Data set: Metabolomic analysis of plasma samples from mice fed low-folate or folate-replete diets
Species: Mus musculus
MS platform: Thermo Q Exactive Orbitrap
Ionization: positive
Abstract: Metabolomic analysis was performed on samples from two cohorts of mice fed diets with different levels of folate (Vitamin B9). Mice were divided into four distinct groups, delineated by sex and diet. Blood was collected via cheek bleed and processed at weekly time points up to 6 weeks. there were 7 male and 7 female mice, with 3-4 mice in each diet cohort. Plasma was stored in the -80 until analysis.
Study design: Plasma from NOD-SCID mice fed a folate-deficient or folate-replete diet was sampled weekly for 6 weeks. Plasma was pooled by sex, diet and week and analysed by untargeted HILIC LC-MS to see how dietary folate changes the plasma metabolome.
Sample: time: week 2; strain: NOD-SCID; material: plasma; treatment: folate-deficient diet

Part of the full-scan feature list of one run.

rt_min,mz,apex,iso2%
2.79,162.076,1.5e6,-
2.81,226.069,1.2e6,-
2.85,202.180,1.1e8,-
2.85,204.087,4.9e6,-
2.85,118.086,1.1e6,-
2.91,98.071,1.2e6,-
2.93,144.982,4.0e6,-
2.93,112.087,1.8e6,-
3.03,123.055,4.2e7,-
3.07,154.050,2.7e6,-
3.07,136.039,2.2e6,-
3.11,190.050,1.1e6,-
3.13,246.170,4.0e6,-
3.15,239.175,2.0e6,-
3.17,153.066,1.2e7,-
3.17,247.108,2.7e6,-
3.25,144.982,4.9e6,-
3.25,170.118,1.2e6,-
3.25,154.086,1.1e6,-
3.29,130.086,4.6e6,-
3.29,148.097,2.0e6,-
3.35,85.076,2.1e6,-
3.51,134.081,7.0e6,-
3.51,116.071,2.7e6,-
3.51,106.086,2.1e6,-
3.57,154.061,2.1e6,-
3.65,85.076,1.8e6,-
3.69,232.154,2.7e7,1
3.69,149.023,1.9e6,-
3.79,150.113,2.2e6,-
3.83,150.055,2.8e6,-
3.85,168.066,3.2e6,-
3.95,137.046,1.2e6,-
3.97,85.076,2.9e6,-
3.97,103.087,1.1e6,-
4.03,137.046,1.5e6,-
4.07,134.060,7.7e6,-
4.07,144.982,5.3e6,-
4.13,176.092,1.8e6,-
4.18,197.129,1.1e6,-
4.24,85.076,2.4e6,-
4.34,139.050,5.1e6,-
4.34,114.055,4.4e6,-
4.36,125.071,2.8e6,-
4.44,85.076,1.4e6,-
4.48,84.044,2.4e6,-
4.52,114.055,2.2e6,-
4.60,124.087,4.7e6,-
4.60,85.076,2.8e6,-
4.62,176.092,1.1e8,1
4.62,130.050,2.0e7,1
4.62,130.086,8.3e6,-
4.62,84.044,3.3e6,-
4.62,159.065,2.4e6,-
4.64,258.170,9.5e6,1
4.64,198.074,1.2e6,-
4.68,85.076,2.3e6,-
4.68,166.072,1.8e6,-
4.70,114.066,5.1e7,-
4.70,218.139,1.7e7,-
4.70,84.044,2.8e6,-
4.72,117.085,2.8e7,-
4.76,220.118,8.6e6,-
4.80,226.082,2.9e6,-
4.80,125.071,2.9e6,-
4.82,144.982,4.7e6,-
4.84,162.076,4.7e6,-
4.86,88.076,2.8e6,-
4.92,149.060,1.1e6,-
4.98,103.054,1.4e6,-
5.02,212.095,6.7e7,1
5.02,827.748,2.8e6,-
5.04,166.086,1.0e8,-
5.04,120.081,9.4e7,-
5.04,175.110,3.5e6,-
5.04,118.065,2.1e6,-
5.04,149.060,1.8e6,8
5.04,131.049,1.5e6,-
5.06,129.105,4.5e7,-
5.06,176.113,4.5e7,-
5.06,128.101,3.2e6,-
5.06,229.155,1.5e6,-
5.08,828.082,4.1e6,-
5.08,214.091,3.0e6,-
5.08,103.054,1.7e6,-
5.08,111.081,1.6e6,-
5.10,828.417,3.0e6,-
5.10,828.751,1.8e6,-
5.12,125.071,2.5e6,-
5.20,281.140,1.1e6,-
5.22,85.076,1.5e6,-
5.25,171.113,2.8e6,-
5.27,237.114,1.7e6,-
5.31,834.092,1.1e6,-
5.37,144.982,5.8e6,-
5.39,112.051,5.7e6,11
5.39,833.758,1.6e6,-
5.43,125.071,2.8e6,-
5.49,139.119,2.4e6,-
5.55,86.096,1.3e7,-
5.55,262.165,1.3e6,-
5.57,139.119,7.4e6,-
5.61,102.066,1.2e6,-
5.67,209.092,1.8e6,-
5.69,76.076,7.8e6,-
5.71,86.096,4.0e7,-
5.73,86.096,4.0e7,-
5.73,76.076,1.8e7,-
5.75,132.102,8.9e7,-
5.75,139.119,1.5e7,1
5.75,133.105,6.3e6,-
5.75,92.110,6.2e6,-
5.75,87.100,2.3e6,-
5.77,76.076,3.4e7,-
5.77,144.982,4.9e6,-
5.79,274.201,1.3e6,-
5.82,125.071,2.2e6,-
5.84,76.076,6.1e7,-
5.88,118.086,1.5e6,-
5.90,76.076,6.6e7,-
5.90,151.144,1.2e7,-
5.90,130.050,1.5e6,-
5.90,204.131,1.1e6,-
5.96,202.119,2.4e6,72
5.98,204.123,2.2e8,1
5.98,85.028,1.6e6,-
6.00,145.050,1.6e6,-
6.02,92.110,5.6e6,-
6.02,171.113,2.8e6,-
6.02,828.416,2.7e6,-
6.04,162.076,1.3e7,1
6.04,116.071,1.2e6,-
6.06,130.050,2.7e6,-
6.08,92.110,7.8e6,-
6.08,828.082,3.3e6,-
6.10,828.751,1.5e6,-
6.12,86.096,4.8e7,-
6.12,193.155,2.5e6,-
6.12,118.081,1.5e6,-
6.14,132.102,8.6e7,-
6.14,139.119,2.2e7,-
6.14,92.110,1.1e7,-
6.14,130.086,1.5e6,-
6.18,137.046,6.3e7,-
6.18,269.088,8.6e6,-
6.18,307.044,4.0e6,7
6.20,133.105,5.4e6,-
6.20,559.150,1.6e6,-
6.21,118.086,3.2e8,-
6.21,291.070,8.8e6,1
6.23,104.053,3.1e6,-
6.23,235.165,1.4e6,-
6.23,119.083,1.3e6,-
6.25,198.087,4.3e6,-
6.27,118.121,1.1e6,-
6.29,473.177,3.0e6,-
6.33,132.081,3.7e6,-
6.35,104.053,1.2e7,-
6.35,248.149,1.6e6,-
6.37,150.058,7.3e7,5
6.37,133.032,3.5e7,5
6.37,138.049,1.3e7,-
6.37,86.096,8.2e6,-
6.37,102.055,1.7e6,-
6.39,141.066,5.9e6,-
6.39,188.061,1.7e6,-
6.41,156.072,2.7e7,5
6.41,104.053,1.1e7,5
6.41,118.065,5.8e6,-
6.41,170.060,3.0e6,-
6.41,164.092,1.8e6,-
6.41,188.062,1.8e6,-
6.41,155.069,1.4e6,-
6.43,205.097,1.2e8,1
6.43,86.096,5.3e6,-
6.43,109.063,3.2e6,-
6.45,188.071,2.4e8,1
6.45,146.060,1.4e7,-
6.45,144.081,7.0e6,-
6.45,159.092,6.6e6,-
6.45,132.081,4.5e6,-
6.45,243.053,1.9e6,-
6.47,227.079,8.7e6,-
6.47,123.055,3.5e6,-
6.47,409.186,3.1e6,-
6.47,143.073,1.5e6,-
6.47,130.065,1.3e6,-
6.49,249.061,1.4e6,-
6.49,188.078,1.0e6,-
6.60,125.071,2.2e6,-
6.60,231.170,1.6e6,-
6.68,189.087,1.1e6,-
6.70,233.915,1.5e6,-
6.70,235.913,1.3e6,-
6.72,112.051,3.6e6,-
6.72,138.055,2.4e6,-
6.72,244.093,1.7e6,-
6.72,140.054,1.5e6,-
6.72,95.060,1.2e6,-
6.76,144.982,6.4e6,-
6.82,305.134,3.2e6,-
6.86,118.123,2.0e7,-
6.86,616.175,2.1e6,-
6.86,95.060,1.3e6,-
6.86,140.048,1.3e6,-
6.86,204.134,1.1e6,-
6.88,139.050,1.8e8,-
6.88,121.040,6.3e6,-
6.88,171.113,4.1e6,-
6.92,146.980,2.8e6,-
6.92,130.086,1.7e6,-
6.92,139.046,1.4e6,-
6.98,148.097,2.8e6,-
6.98,267.059,1.9e6,-
7.00,104.071,1.7e7,-
7.02,170.092,2.1e6,-
7.02,157.061,1.3e6,-
7.06,104.071,1.7e7,-
7.10,144.982,5.8e6,-
7.10,129.102,1.2e6,-
7.11,130.086,1.2e7,-
7.15,72.081,3.0e7,-
7.15,261.144,4.2e6,-
7.17,240.109,1.7e6,-
7.17,295.129,1.7e6,-
7.19,118.086,1.3e8,1
7.19,72.081,3.7e7,-
7.21,170.092,2.1e7,-
7.21,124.100,1.0e7,-
7.21,77.091,5.1e6,-
7.25,124.087,4.9e6,-
7.25,73.084,2.1e6,-
7.27,927.239,1.2e6,-
7.29,893.003,1.8e6,-
7.31,893.147,1.7e6,-
7.31,892.860,1.5e6,-
7.31,927.128,1.2e6,-
7.33,893.290,1.5e6,-
7.35,152.057,1.2e6,-
7.37,927.351,1.3e6,-
7.37,873.136,1.1e6,-
7.43,121.081,1.8e6,-
7.43,116.038,1.1e6,-
7.45,122.084,5.3e7,-
7.45,116.067,2.3e6,-
7.45,731.239,1.1e6,-
7.45,873.278,1.1e6,-
7.49,117.074,1.9e7,-
7.49,70.065,9.2e6,-
7.51,116.071,3.3e8,-
7.51,122.084,5.8e7,-
7.51,75.076,4.7e6,-
7.51,121.081,2.1e6,-
7.53,158.154,6.0e6,-
7.53,327.158,1.3e6,-
7.55,968.806,3.3e6,-
7.55,116.038,1.3e6,-
7.61,158.154,7.0e6,-
7.61,968.473,4.3e6,-
7.61,189.123,4.0e6,-
7.61,968.584,4.0e6,-
7.61,969.028,1.4e6,-
7.63,147.044,4.5e6,-
7.67,144.982,4.9e6,-
7.71,182.081,7.4e7,-
7.71,136.076,3.6e7,-
7.71,165.055,3.0e7,-
7.71,170.092,1.3e7,-
7.71,174.085,6.9e6,-
7.71,119.049,6.5e6,-
7.71,147.044,6.3e6,-
7.71,130.068,2.9e6,-
7.71,970.698,2.2e6,-
7.71,118.065,1.2e6,-
7.73,192.108,1.9e7,-
7.73,123.044,1.1e7,-
7.73,968.362,3.2e6,-
7.73,968.250,2.3e6,-
7.73,127.076,1.6e6,-
7.73,191.105,1.3e6,-
7.73,226.045,1.1e6,-
7.74,145.100,7.6e6,-
7.74,156.074,1.6e6,-
7.74,969.140,1.2e6,-
7.74,873.229,1.1e6,-
7.76,144.982,4.5e6,-
7.76,229.155,2.3e6,-
7.76,146.081,1.3e6,-
7.78,970.142,1.5e6,-
7.82,875.030,1.0e6,-
7.88,970.475,3.0e6,-
7.88,970.364,2.9e6,-
7.88,873.327,1.5e6,-
7.88,273.108,1.3e6,-
7.90,873.628,2.5e6,-
7.90,873.428,2.4e6,-
7.90,970.253,2.0e6,-
7.92,968.918,2.5e6,-
7.92,162.166,1.3e6,-
7.94,873.827,1.3e6,-
7.94,163.110,1.3e6,-
7.96,162.112,3.7e8,-
7.96,970.919,1.7e6,-
7.98,160.133,4.4e7,1
7.98,970.809,1.8e6,-
8.00,873.729,1.9e6,-
8.02,146.118,5.9e6,-
8.02,144.982,4.8e6,-
8.02,279.101,4.7e6,3
8.02,875.130,1.2e6,-
8.04,873.528,2.2e6,-
8.12,244.129,1.6e6,-
8.16,104.071,2.0e6,-
8.18,175.108,5.0e6,-
8.18,203.139,2.7e6,-
8.20,166.053,1.2e7,-
8.26,166.053,1.6e7,5
8.26,173.092,1.5e6,-
8.28,188.035,3.2e6,-
8.28,149.027,2.4e6,-
8.34,247.129,3.5e6,-
8.42,106.086,4.0e7,-
8.42,234.077,9.1e6,-
8.42,88.076,3.2e6,-
8.42,250.051,1.9e6,-
8.46,205.068,1.1e6,-
8.50,90.055,1.0e6,-
8.53,241.129,1.7e6,-
8.53,148.097,1.0e6,-
8.55,203.053,5.3e6,-
8.55,124.087,2.0e6,-
8.57,174.087,1.9e6,-
8.59,200.103,3.1e6,-
8.71,301.074,3.3e6,-
8.73,302.071,1.3e7,3
8.75,386.146,7.1e6,3
8.75,385.150,1.7e6,-
8.75,713.065,1.3e6,86
8.75,338.050,1.2e6,-
8.75,711.068,1.0e6,-
8.77,198.097,9.0e6,-
8.77,180.087,3.9e6,-
8.77,282.118,3.8e6,-
8.77,252.108,3.1e6,-
8.77,85.028,1.4e6,-
8.77,145.050,1.3e6,-
8.77,162.076,1.2e6,-
8.79,212.095,1.5e8,4
8.79,307.026,4.4e6,-
8.79,191.103,1.1e6,-
8.79,306.030,1.1e6,-
8.81,203.053,3.2e7,-
8.81,244.079,2.8e6,-
8.83,120.066,7.0e7,1
8.83,102.055,1.8e7,-
8.83,391.101,1.2e7,3
8.83,74.060,1.1e7,-
8.83,125.076,6.1e6,-
8.83,390.105,3.5e6,-
8.83,407.075,2.1e6,-
8.83,488.178,1.9e6,-
8.83,286.139,1.5e6,-
8.85,107.065,1.5e6,-
8.85,602.189,1.2e6,-
8.86,110.071,2.3e7,-
8.86,104.107,1.8e6,-
8.86,78.067,1.3e6,-
8.86,156.082,1.1e6,-
8.86,970.253,1.1e6,-
8.88,336.087,3.5e6,-
8.88,157.074,2.5e6,-
8.88,132.065,1.7e6,-
8.88,164.091,1.2e6,-
8.88,970.362,1.2e6,-
8.90,156.077,1.8e8,-
8.90,164.085,3.0e6,-
8.90,446.159,2.9e6,-
8.90,787.762,1.0e6,-
8.92,258.110,3.6e8,1
8.92,110.071,2.3e7,-
8.92,118.079,1.4e7,-
8.92,135.102,7.4e6,-
8.92,362.083,2.6e6,-
8.92,284.106,1.1e6,-
8.94,165.088,6.1e7,-
8.94,280.092,1.4e7,-
8.94,178.059,3.3e6,-
8.94,104.107,2.4e6,-
8.94,296.065,1.9e6,-
8.94,184.073,1.9e6,-
8.94,125.000,1.8e6,-
8.94,259.108,1.4e6,-
8.94,73.065,1.4e6,-
8.94,389.179,1.4e6,-
8.94,187.070,1.2e6,-
8.96,132.077,7.3e8,-
8.96,133.080,3.4e7,-
8.96,133.074,8.0e6,-
8.96,114.066,3.4e6,-
8.96,343.164,1.9e6,-
